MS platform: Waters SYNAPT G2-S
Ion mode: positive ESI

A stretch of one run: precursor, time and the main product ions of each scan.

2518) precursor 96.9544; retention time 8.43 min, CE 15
69.0739 <999>

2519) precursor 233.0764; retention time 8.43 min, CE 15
98.0657 <325>; 132.8983 <853>; 133.0927 <219>; 148.9119 <143>; 152.8987 <574>; 153.8125 <355>; 157.0974 <189>; 165.0906 <136>; 218.1895 <159>; 233.0781 <999>

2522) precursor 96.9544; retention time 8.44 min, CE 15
97.0662 <999>

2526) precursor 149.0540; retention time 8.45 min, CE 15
90.0401 <418>; 103.0494 <999>; 105.0278 <618>; 105.9567 <454>; 121.0207 <763>; 124.0152 <472>

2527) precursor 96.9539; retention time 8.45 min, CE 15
55.7849 <999>

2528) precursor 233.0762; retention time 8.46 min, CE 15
121.1347 <485>; 132.8974 <691>; 134.9654 <999>; 140.9010 <411>; 147.0615 <441>; 149.9032 <352>; 153.0614 <543>; 205.1198 <485>; 214.1160 <838>; 220.0637 <338>

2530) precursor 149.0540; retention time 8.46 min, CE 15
105.0266 <999>

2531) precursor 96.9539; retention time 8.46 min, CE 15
77.1749 <999>

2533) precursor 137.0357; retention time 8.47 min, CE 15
63.0625 <135>; 73.9904 <135>; 81.9197 <280>; 96.9560 <119>; 98.9538 <186>; 102.9741 <849>; 122.1264 <999>; 123.8292 <539>; 128.8821 <217>; 130.9756 <233>

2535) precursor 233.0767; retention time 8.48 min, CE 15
57.0371 <799>; 91.0134 <639>; 132.8972 <799>; 152.8985 <999>; 158.9532 <599>; 186.8466 <599>; 201.0416 <420>; 233.0746 <300>

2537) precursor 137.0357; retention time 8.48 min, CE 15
98.9552 <999>; 105.0240 <565>

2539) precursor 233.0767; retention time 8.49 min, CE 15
117.0639 <152>; 132.8983 <999>; 133.0175 <285>; 153.0204 <295>; 154.1559 <571>; 168.9203 <333>; 190.0791 <209>; 201.0444 <162>; 202.0511 <247>; 211.1667 <533>

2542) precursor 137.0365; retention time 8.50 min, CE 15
50.9962 <430>; 55.9627 <533>; 60.9994 <666>; 85.0546 <982>; 86.0453 <433>; 116.0023 <533>; 123.1163 <849>; 124.0022 <999>; 126.8315 <466>; 133.1293 <599>

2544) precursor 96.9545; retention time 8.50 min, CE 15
76.4528 <272>; 86.9857 <999>; 87.0237 <30>

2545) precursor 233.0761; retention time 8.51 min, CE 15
82.0133 <999>; 119.0422 <519>; 129.0632 <899>; 132.0495 <619>; 150.9085 <799>; 151.0537 <739>; 151.9067 <819>; 176.1043 <819>; 184.9654 <440>; 216.1365 <440>

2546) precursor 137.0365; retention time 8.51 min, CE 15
98.9541 <353>; 102.8455 <585>; 122.0853 <999>; 134.6117 <529>

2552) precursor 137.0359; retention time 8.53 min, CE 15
55.9251 <999>; 60.2760 <573>; 85.2106 <941>; 98.9530 <812>; 102.7975 <487>

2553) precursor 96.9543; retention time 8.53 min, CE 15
62.6405 <999>; 85.6173 <743>

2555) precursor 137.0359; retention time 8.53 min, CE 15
89.9053 <999>; 98.9552 <835>; 99.0652 <306>; 99.9863 <326>

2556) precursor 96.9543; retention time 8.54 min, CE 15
51.5679 <380>; 52.9746 <999>

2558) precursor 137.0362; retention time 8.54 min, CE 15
53.9020 <230>; 78.9805 <230>; 84.0839 <999>; 86.0696 <220>; 86.9877 <290>; 93.0490 <190>; 94.9883 <190>; 96.9537 <200>; 113.0794 <200>; 115.0197 <689>

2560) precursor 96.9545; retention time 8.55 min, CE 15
66.9997 <999>

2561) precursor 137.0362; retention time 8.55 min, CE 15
96.9540 <999>; 97.0682 <528>; 98.9549 <922>

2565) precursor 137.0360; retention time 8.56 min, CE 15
62.8965 <223>; 80.0373 <681>; 80.9143 <200>; 92.0162 <200>; 98.9554 <670>; 103.9033 <363>; 106.9462 <458>; 108.9668 <999>; 122.9577 <223>; 131.1445 <176>

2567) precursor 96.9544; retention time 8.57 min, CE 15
50.7403 <884>; 66.4966 <615>; 93.8809 <999>

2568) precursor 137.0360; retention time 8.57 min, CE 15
55.9280 <369>; 96.9548 <999>

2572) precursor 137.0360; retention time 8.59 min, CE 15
59.9157 <500>; 77.0015 <805>; 96.9542 <500>; 98.1090 <520>; 106.8626 <721>; 116.9703 <472>; 125.9407 <999>

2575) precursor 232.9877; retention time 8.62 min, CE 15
64.9703 <220>; 90.9878 <999>; 108.0845 <346>; 109.0004 <494>; 129.0295 <220>; 131.0824 <176>; 170.9941 <193>; 171.1319 <187>; 179.1018 <198>; 192.9320 <214>

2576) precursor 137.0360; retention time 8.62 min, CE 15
79.0196 <238>; 96.9535 <999>; 97.9575 <222>; 98.9546 <317>; 137.0393 <333>

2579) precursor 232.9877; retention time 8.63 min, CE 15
64.9726 <288>; 90.9879 <623>; 108.9974 <999>; 119.0780 <248>; 132.8967 <208>; 145.0135 <362>; 150.0638 <235>; 170.9939 <302>; 174.0194 <261>; 192.1125 <396>

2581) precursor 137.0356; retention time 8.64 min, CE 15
57.9964 <500>; 72.9177 <484>; 78.0651 <999>; 94.9379 <545>; 103.9455 <620>; 113.0387 <530>; 121.0819 <711>; 123.1528 <605>; 124.0514 <711>; 135.0046 <757>

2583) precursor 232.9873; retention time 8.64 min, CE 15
108.9981 <999>; 132.8952 <371>; 132.8995 <398>; 132.9175 <629>; 149.9015 <400>; 150.9073 <320>; 152.0589 <529>; 170.9909 <509>; 179.1023 <569>; 218.1518 <569>

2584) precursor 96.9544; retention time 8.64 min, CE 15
58.4455 <620>; 89.6079 <999>

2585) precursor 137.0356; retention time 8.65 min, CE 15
86.4952 <999>; 97.9632 <490>

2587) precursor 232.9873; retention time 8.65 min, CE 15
90.9878 <458>; 105.0605 <191>; 108.9984 <999>; 121.0398 <121>; 135.9944 <325>; 150.9408 <356>; 163.1075 <165>; 172.9863 <255>; 173.0841 <127>; 195.0264 <255>

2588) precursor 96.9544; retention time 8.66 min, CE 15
96.1405 <999>

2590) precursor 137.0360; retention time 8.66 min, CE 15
57.9728 <208>; 83.9455 <589>; 89.9340 <331>; 98.0397 <236>; 101.1102 <999>; 102.1398 <612>; 110.8729 <241>; 121.0331 <196>; 126.1442 <213>; 133.9223 <185>

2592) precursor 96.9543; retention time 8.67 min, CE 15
61.7390 <999>

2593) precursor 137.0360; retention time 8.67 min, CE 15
59.9035 <192>; 66.4132 <282>; 67.1542 <192>; 76.1705 <244>; 98.9541 <999>; 107.4169 <346>

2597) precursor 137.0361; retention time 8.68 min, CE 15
63.0321 <474>; 81.9740 <218>; 86.8911 <512>; 98.9572 <204>; 102.8919 <269>; 110.0758 <205>; 124.9560 <256>; 127.8660 <474>; 130.9480 <999>; 133.8768 <295>

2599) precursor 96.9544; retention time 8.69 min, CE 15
63.6122 <999>

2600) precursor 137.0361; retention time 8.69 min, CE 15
96.9541 <999>; 123.0744 <493>

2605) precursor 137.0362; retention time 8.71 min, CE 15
78.3267 <999>; 78.6799 <621>; 96.9566 <405>; 103.8231 <567>; 120.6260 <405>; 120.7054 <475>

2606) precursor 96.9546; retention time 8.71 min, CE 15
84.9650 <451>; 93.7400 <999>

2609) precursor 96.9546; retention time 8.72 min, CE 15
66.0583 <538>; 73.0140 <999>

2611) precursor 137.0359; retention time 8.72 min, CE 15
53.9649 <279>; 54.9317 <264>; 64.8887 <500>; 67.0618 <999>; 81.9499 <382>; 90.0219 <602>; 94.8801 <470>; 96.0715 <749>; 114.9312 <250>; 122.0707 <309>

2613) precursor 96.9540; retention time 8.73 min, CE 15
66.7411 <999>

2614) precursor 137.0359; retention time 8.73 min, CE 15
96.9531 <215>; 98.9525 <323>; 120.9221 <999>; 122.0703 <415>

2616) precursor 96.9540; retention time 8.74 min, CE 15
81.8184 <999>

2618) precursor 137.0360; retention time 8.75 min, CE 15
56.8969 <709>; 85.0566 <999>; 95.0567 <516>; 98.9519 <258>; 106.9078 <338>; 112.0355 <290>; 112.0602 <496>; 113.9584 <354>; 119.1004 <306>; 133.9932 <466>

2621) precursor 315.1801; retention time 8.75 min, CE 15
54.9551 <59>; 129.0626 <24>; 148.9307 <48>; 156.8870 <42>; 164.0326 <25>; 201.8569 <25>; 231.0094 <24>; 244.0728 <75>; 247.1042 <21>; 315.1805 <999>

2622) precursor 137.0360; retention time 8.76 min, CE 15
52.3521 <386>; 55.8533 <431>; 109.0584 <999>

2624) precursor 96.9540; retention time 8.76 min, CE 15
63.6926 <999>; 63.7247 <29>

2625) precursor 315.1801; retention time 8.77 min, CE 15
84.9506 <19>; 121.0572 <34>; 145.0575 <24>; 175.1073 <23>; 178.0712 <25>; 189.9546 <30>; 215.0832 <24>; 228.0894 <33>; 254.8403 <27>; 315.1810 <999>

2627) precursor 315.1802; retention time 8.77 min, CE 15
106.9557 <53>; 149.9674 <43>; 158.1256 <130>; 189.1367 <56>; 222.0788 <45>; 228.0928 <64>; 236.2385 <53>; 279.0794 <80>; 279.3265 <52>; 315.1788 <999>

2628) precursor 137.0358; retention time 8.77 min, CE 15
98.9811 <999>; 112.8030 <389>; 137.0371 <805>

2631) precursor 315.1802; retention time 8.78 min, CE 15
95.9717 <49>; 177.0118 <21>; 181.0880 <54>; 196.9112 <25>; 207.0598 <22>; 232.0967 <22>; 236.1515 <46>; 246.7586 <37>; 251.9600 <95>; 315.1806 <999>

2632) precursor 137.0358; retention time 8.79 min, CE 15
106.0010 <999>; 107.0504 <699>; 116.2425 <799>; 137.0388 <719>

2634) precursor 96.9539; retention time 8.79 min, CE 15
51.4609 <999>

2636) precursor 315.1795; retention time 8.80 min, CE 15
102.0844 <46>; 119.9029 <95>; 126.1664 <121>; 129.0268 <43>; 137.0172 <92>; 161.0197 <87>; 163.9413 <70>; 190.1641 <101>; 238.2078 <42>; 315.1811 <999>

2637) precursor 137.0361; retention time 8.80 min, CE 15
63.6348 <214>; 72.3146 <195>; 82.2271 <999>; 98.9534 <270>; 108.0468 <94>; 125.4388 <377>; 129.8311 <283>

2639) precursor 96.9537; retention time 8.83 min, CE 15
63.2128 <999>

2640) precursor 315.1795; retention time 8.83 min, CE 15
131.8777 <25>; 140.9116 <31>; 156.8816 <22>; 179.0861 <40>; 214.9609 <21>; 218.8858 <46>; 235.1080 <49>; 256.1551 <29>; 266.9321 <29>; 315.1804 <999>

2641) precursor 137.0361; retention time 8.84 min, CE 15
98.9510 <999>; 98.9560 <753>; 114.2330 <446>

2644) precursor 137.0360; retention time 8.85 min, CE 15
57.9594 <762>; 76.9745 <237>; 82.0609 <237>; 85.9544 <536>; 89.0479 <559>; 96.9518 <322>; 104.1229 <305>; 115.9170 <999>; 117.8341 <491>; 133.1155 <271>

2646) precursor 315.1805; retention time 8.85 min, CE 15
78.0152 <60>; 141.9177 <72>; 149.1535 <156>; 155.0091 <84>; 156.8899 <66>; 158.9366 <68>; 179.0818 <78>; 196.0264 <86>; 227.9907 <86>; 315.1829 <999>

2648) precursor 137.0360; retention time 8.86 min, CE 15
60.9840 <108>; 96.9546 <128>; 98.9531 <999>; 137.0338 <175>

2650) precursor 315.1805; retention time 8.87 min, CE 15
111.8654 <41>; 128.8692 <58>; 160.8763 <41>; 186.8840 <41>; 187.1051 <37>; 187.8840 <52>; 241.2769 <91>; 247.2500 <32>; 270.9291 <47>; 315.1806 <999>

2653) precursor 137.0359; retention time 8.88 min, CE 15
62.9563 <200>; 64.0671 <334>; 69.8803 <400>; 83.9978 <236>; 98.9531 <209>; 120.1484 <281>; 124.9982 <218>; 126.9141 <207>; 127.1507 <191>; 130.1627 <999>

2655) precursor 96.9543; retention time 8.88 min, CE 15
70.5377 <849>; 82.5116 <999>; 88.9840 <799>; 92.3049 <749>

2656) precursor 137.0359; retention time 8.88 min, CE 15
77.4800 <489>; 98.9531 <693>; 127.8712 <999>

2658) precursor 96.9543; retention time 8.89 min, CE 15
55.5215 <999>

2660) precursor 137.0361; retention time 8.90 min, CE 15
67.0907 <338>; 81.8897 <279>; 87.9973 <999>; 92.0894 <264>; 96.9553 <543>; 98.9552 <279>; 103.8677 <514>; 117.0488 <676>; 124.9909 <323>; 133.1610 <264>

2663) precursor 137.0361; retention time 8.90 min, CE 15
96.9564 <689>; 132.5625 <939>; 137.0376 <999>

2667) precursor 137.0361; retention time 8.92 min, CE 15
57.0445 <781>; 63.8864 <799>; 74.0428 <981>; 92.0295 <599>; 96.9572 <819>; 106.0194 <545>; 109.0201 <563>; 121.9599 <999>; 134.1502 <799>; 137.0343 <690>

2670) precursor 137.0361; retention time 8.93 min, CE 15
91.0490 <666>; 96.9556 <188>; 98.9537 <344>; 124.9518 <999>

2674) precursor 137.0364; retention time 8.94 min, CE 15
67.9827 <250>; 82.9245 <204>; 83.8736 <259>; 84.0639 <268>; 89.9381 <176>; 91.0516 <768>; 97.8646 <823>; 110.9271 <999>; 116.0216 <194>; 131.9860 <231>

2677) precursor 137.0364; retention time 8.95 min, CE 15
73.7936 <639>; 98.9551 <879>; 99.1249 <999>

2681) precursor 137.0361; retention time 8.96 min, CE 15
65.0647 <687>; 71.0898 <160>; 73.1027 <192>; 75.9095 <240>; 87.0166 <440>; 91.0468 <392>; 98.9552 <256>; 108.1211 <192>; 112.8720 <999>; 133.9060 <296>

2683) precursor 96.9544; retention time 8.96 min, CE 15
50.4556 <999>; 88.3045 <298>

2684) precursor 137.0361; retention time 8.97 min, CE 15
91.9828 <787>; 93.8422 <577>; 99.5275 <999>; 102.1648 <653>

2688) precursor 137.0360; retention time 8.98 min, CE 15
55.8976 <115>; 86.9164 <312>; 87.1220 <62>; 92.0459 <999>; 96.9538 <66>; 98.0528 <118>; 100.9416 <191>; 108.9763 <82>; 119.0853 <177>; 130.9682 <184>

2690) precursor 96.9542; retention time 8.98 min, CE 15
58.1265 <999>; 63.4974 <475>; 63.5313 <649>; 93.5561 <824>

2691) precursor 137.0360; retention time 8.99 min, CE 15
96.9542 <431>; 98.9560 <999>; 103.3618 <258>; 125.9641 <241>

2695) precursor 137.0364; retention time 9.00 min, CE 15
55.9846 <306>; 58.0815 <999>; 60.9215 <255>; 63.9097 <387>; 81.0907 <336>; 97.9598 <785>; 102.8686 <418>; 107.8457 <296>; 118.9988 <224>; 125.9530 <243>

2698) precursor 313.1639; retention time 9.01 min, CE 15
125.9702 <126>; 176.0269 <86>; 192.8695 <97>; 195.0789 <111>; 210.2479 <103>; 212.1951 <103>; 235.0443 <83>; 256.7125 <128>; 269.0997 <128>; 313.1649 <999>

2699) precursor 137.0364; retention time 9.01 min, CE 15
63.6601 <513>; 98.9596 <860>; 117.0640 <888>; 119.0257 <999>

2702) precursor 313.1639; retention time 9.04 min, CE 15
81.0618 <150>; 96.9671 <166>; 170.0866 <162>; 191.0847 <146>; 202.8928 <178>; 212.1991 <272>; 226.0797 <183>; 261.9911 <223>; 268.7725 <203>; 313.1665 <999>

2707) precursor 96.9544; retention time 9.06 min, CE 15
68.1844 <999>; 76.5847 <557>; 76.6431 <269>; 92.5796 <288>

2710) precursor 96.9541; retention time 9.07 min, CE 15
60.4237 <999>

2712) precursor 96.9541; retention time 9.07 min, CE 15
55.0184 <788>; 56.2312 <999>; 56.7190 <712>; 57.0102 <606>; 59.0368 <600>; 67.2005 <849>; 75.2857 <647>

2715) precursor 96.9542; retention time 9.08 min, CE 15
72.5126 <999>

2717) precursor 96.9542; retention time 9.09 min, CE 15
56.7435 <203>; 88.3206 <999>; 90.6918 <459>

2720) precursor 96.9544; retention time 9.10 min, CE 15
50.4757 <377>; 51.3113 <999>; 75.7635 <355>; 89.2515 <843>

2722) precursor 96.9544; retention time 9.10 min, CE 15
55.4602 <999>

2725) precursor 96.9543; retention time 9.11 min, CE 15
67.4701 <745>; 68.8869 <905>; 81.2698 <999>; 91.9957 <531>

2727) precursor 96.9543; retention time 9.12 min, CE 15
55.0054 <999>

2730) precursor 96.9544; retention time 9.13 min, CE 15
61.1449 <999>; 65.9616 <785>; 68.2974 <607>

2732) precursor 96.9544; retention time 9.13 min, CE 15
93.4810 <999>

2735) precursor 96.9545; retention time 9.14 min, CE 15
51.2332 <999>
